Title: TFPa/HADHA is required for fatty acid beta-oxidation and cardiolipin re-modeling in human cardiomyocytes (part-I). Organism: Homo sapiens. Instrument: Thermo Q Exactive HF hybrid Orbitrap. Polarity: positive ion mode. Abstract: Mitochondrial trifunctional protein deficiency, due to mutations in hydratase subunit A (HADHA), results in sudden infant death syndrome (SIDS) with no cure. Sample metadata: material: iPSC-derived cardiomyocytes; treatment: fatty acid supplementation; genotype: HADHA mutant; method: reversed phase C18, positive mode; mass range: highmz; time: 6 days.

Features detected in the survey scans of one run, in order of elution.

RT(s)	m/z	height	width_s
411	1237.1023	1.0e6	3
411	1264.0612	7.3e5	4
412	1564.2068	9.4e5	3
412	1238.1080	8.0e5	3
412	1586.1890	6.5e5	3
412	1608.1698	5.0e5	3
425	1208.1750	1.7e6	4
425	1220.3491	1.7e6	4
449	1318.2362	2.2e6	4
450	1292.2213	1.4e6	3
452	1294.3678	1.7e6	3
476	1368.3899	1.2e6	3
500	1442.4085	8.5e5	4
521	1516.4267	6.4e5	3
528	1397.9488	1.2e6	5
528	1414.9757	1.2e6	6
528	1419.9323	8.9e5	6
529	1467.9255	2.5e6	3
529	1491.0049	1.6e6	5
529	1489.9097	1.5e6	5
529	1468.4280	5.9e5	3
529	1547.8677	5.0e5	4
529	1499.9945	4.9e5	6
529	1517.0196	4.9e5	5
529	1490.4113	4.7e5	4
531	1492.4285	5.4e5	3
531	1445.9451	7.7e6	6
532	1423.9641	1.2e7	6
532	1440.9910	1.2e7	6
532	1495.9475	2.1e6	8
533	1467.0058	5.1e7	7
533	1451.9854	2.1e7	7
533	1467.2159	5.0e5	4
533	1454.9945	4.9e5	5
533	1450.1860	4.6e5	6
534	1449.9800	5.0e7	7
534	1496.0380	9.5e5	5
534	1537.0820	6.8e5	5
535	1497.0443	5.2e5	4
535	1471.9592	3.8e7	6
